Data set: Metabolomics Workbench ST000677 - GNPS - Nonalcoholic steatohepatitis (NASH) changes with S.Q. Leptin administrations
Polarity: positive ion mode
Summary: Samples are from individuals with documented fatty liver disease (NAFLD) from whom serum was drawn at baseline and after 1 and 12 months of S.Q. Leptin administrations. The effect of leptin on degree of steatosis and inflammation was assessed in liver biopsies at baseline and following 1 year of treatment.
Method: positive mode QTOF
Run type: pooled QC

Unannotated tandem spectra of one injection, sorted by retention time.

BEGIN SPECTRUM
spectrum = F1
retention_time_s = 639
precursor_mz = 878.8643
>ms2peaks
265.253 (4)
575.505 (7)
576.508 (21)
577.517 (63)
578.522 (100)
579.525 (94)
580.538 (19)
581.540 (19)
603.536 (36)
604.538 (80)
605.541 (85)
606.555 (4)
607.556 (5)
861.783 (17)
876.005 (6)
END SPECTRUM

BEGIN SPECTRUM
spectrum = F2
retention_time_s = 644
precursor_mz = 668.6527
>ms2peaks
369.352 (44)
370.355 (100)
371.358 (74)
END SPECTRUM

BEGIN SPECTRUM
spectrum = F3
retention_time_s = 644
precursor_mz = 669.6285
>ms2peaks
369.351 (26)
370.355 (86)
371.359 (100)
372.362 (51)
669.631 (75)
END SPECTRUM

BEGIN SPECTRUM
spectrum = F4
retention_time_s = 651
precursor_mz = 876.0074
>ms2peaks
575.504 (50)
576.505 (99)
577.515 (51)
578.523 (79)
579.539 (4)
601.519 (47)
602.525 (100)
603.543 (7)
604.539 (11)
858.766 (24)
END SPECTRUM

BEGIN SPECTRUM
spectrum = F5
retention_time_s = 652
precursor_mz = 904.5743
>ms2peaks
265.253 (5)
575.504 (6)
577.520 (22)
603.535 (82)
605.550 (100)
607.563 (24)
631.567 (29)
887.809 (13)
901.945 (4)
END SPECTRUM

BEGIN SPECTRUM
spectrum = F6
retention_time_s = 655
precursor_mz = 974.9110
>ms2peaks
88.112 (9)
580.536 (1)
603.540 (2)
605.545 (1)
663.604 (1)
663.628 (1)
674.622 (1)
872.758 (2)
872.798 (2)
873.773 (14)
873.813 (2)
907.918 (1)
956.918 (1)
956.944 (2)
957.805 (1)
957.842 (1)
957.888 (2)
974.913 (100)
END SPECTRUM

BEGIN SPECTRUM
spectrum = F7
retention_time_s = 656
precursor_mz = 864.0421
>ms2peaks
563.539 (48)
564.543 (92)
577.518 (11)
578.523 (21)
589.554 (42)
590.558 (100)
604.536 (6)
846.805 (26)
END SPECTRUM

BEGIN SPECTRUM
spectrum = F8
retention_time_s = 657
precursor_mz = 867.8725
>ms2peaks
579.535 (73)
580.538 (100)
END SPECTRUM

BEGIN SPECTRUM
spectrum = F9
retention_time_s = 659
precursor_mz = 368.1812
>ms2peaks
88.113 (100)
89.116 (45)
90.117 (8)
199.964 (13)
END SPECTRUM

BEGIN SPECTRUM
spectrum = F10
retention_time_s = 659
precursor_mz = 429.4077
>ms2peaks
149.097 (6)
161.135 (8)
163.109 (11)
165.091 (62)
173.133 (5)
177.090 (7)
191.103 (7)
191.174 (5)
201.130 (6)
205.121 (8)
219.145 (7)
245.227 (6)
317.249 (6)
369.359 (100)
371.368 (28)
387.346 (7)
387.368 (12)
401.361 (7)
END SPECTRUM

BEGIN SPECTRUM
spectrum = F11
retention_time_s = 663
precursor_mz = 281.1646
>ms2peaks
149.023 (56)
150.026 (81)
151.028 (100)
206.087 (8)
207.092 (17)
281.166 (23)
END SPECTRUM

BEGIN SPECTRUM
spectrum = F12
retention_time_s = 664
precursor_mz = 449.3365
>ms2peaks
59.062 (52)
449.339 (100)
END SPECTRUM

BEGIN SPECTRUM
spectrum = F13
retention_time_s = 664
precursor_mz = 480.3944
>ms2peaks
88.113 (69)
89.116 (37)
90.118 (4)
167.996 (21)
223.060 (6)
281.056 (6)
445.386 (5)
462.237 (6)
462.254 (7)
463.387 (7)
480.395 (100)
END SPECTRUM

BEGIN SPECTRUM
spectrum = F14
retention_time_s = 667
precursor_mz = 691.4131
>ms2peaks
301.141 (30)
369.354 (10)
370.353 (10)
413.266 (100)
691.421 (33)
END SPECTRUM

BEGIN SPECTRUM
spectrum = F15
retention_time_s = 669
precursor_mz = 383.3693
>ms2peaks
135.115 (5)
147.118 (7)
161.134 (5)
301.141 (97)
383.366 (100)
END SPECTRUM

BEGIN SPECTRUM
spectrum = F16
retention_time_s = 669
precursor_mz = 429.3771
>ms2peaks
102.129 (2)
137.131 (2)
149.095 (2)
163.111 (4)
165.091 (21)
177.086 (3)
191.106 (2)
205.120 (3)
215.139 (2)
215.175 (1)
219.136 (2)
317.249 (2)
369.349 (10)
371.157 (2)
371.375 (1)
401.337 (2)
412.388 (2)
429.372 (100)
END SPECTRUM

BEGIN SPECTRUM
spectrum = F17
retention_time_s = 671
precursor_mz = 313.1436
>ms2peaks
91.054 (65)
149.023 (100)
205.088 (24)
239.066 (10)
295.254 (6)
296.204 (7)
313.142 (41)
END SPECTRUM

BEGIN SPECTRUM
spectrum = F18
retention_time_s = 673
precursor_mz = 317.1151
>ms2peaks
71.087 (1)
81.068 (1)
82.945 (1)
88.114 (4)
102.091 (1)
128.952 (4)
248.971 (1)
317.115 (100)
END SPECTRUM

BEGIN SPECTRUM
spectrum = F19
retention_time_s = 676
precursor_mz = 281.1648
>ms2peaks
149.023 (61)
150.026 (86)
151.028 (100)
206.090 (9)
207.091 (21)
281.164 (25)
END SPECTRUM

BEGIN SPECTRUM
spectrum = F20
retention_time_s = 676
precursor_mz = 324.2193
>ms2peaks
113.064 (2)
149.024 (60)
205.082 (26)
279.158 (57)
307.250 (5)
324.215 (100)
END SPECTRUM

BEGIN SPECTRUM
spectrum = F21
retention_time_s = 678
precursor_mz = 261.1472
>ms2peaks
74.098 (5)
88.110 (10)
98.975 (53)
99.979 (5)
107.089 (11)
140.002 (12)
141.010 (100)
142.033 (28)
159.028 (40)
160.027 (20)
226.141 (24)
242.972 (41)
END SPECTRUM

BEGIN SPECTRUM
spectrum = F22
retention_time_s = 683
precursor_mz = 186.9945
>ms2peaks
54.942 (4)
83.084 (5)
88.023 (7)
104.993 (100)
113.971 (5)
123.086 (6)
127.955 (26)
145.098 (7)
145.961 (13)
151.075 (6)
169.081 (8)
169.965 (34)
186.993 (69)
END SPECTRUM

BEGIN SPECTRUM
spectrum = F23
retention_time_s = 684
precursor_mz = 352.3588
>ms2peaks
74.098 (100)
352.357 (85)
END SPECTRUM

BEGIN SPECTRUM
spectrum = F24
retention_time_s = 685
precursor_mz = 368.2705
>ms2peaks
88.113 (100)
89.116 (45)
90.120 (6)
199.967 (4)
323.314 (4)
368.267 (68)
END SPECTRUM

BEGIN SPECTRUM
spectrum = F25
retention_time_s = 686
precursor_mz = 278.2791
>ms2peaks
98.975 (44)
104.993 (7)
121.028 (8)
149.024 (100)
158.012 (91)
159.010 (7)
159.032 (6)
205.084 (28)
218.031 (13)
218.068 (27)
261.126 (5)
261.240 (4)
END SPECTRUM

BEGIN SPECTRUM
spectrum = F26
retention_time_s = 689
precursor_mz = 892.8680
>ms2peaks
549.484 (4)
577.510 (7)
577.533 (3)
591.564 (14)
593.580 (52)
619.603 (67)
621.616 (12)
647.632 (10)
649.648 (4)
827.660 (8)
834.605 (4)
857.711 (13)
875.839 (16)
892.859 (100)
END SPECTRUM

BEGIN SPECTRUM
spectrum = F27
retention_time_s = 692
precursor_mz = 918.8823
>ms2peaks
575.505 (5)
619.599 (14)
621.618 (32)
645.619 (38)
647.627 (5)
647.657 (2)
673.662 (2)
901.852 (6)
918.877 (100)
END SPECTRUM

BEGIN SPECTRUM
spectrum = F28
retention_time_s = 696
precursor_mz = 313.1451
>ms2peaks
88.120 (4)
91.055 (84)
149.022 (100)
205.086 (29)
226.985 (9)
239.069 (8)
269.032 (11)
295.239 (5)
296.195 (11)
313.144 (65)
END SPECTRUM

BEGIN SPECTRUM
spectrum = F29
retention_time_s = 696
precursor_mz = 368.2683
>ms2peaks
88.112 (100)
89.116 (46)
90.119 (8)
368.268 (50)
END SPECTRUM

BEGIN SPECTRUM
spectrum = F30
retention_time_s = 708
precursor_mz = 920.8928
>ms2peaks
577.520 (12)
619.600 (4)
621.618 (48)
647.633 (73)
649.646 (8)
675.666 (6)
903.878 (13)
920.897 (100)
END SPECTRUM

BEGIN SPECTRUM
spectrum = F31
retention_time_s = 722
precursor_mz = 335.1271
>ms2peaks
88.111 (1)
104.994 (1)
133.983 (1)
149.023 (11)
195.007 (1)
205.086 (1)
205.924 (1)
247.023 (1)
248.966 (1)
252.133 (1)
256.962 (2)
274.973 (1)
275.028 (1)
290.893 (1)
317.207 (1)
318.196 (1)
318.218 (1)
335.125 (100)
END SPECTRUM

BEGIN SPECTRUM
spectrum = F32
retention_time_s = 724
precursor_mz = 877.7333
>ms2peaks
576.508 (5)
577.519 (51)
578.522 (100)
603.534 (28)
604.538 (62)
860.779 (6)
END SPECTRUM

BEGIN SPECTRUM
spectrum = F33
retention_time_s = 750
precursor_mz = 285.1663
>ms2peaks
142.085 (8)
155.031 (21)
165.002 (4)
181.014 (8)
184.095 (4)
201.121 (4)
202.972 (3)
225.049 (5)
225.073 (3)
226.995 (27)
229.103 (12)
239.206 (4)
239.230 (4)
241.012 (5)
241.071 (3)
267.202 (4)
268.149 (4)
285.167 (100)
END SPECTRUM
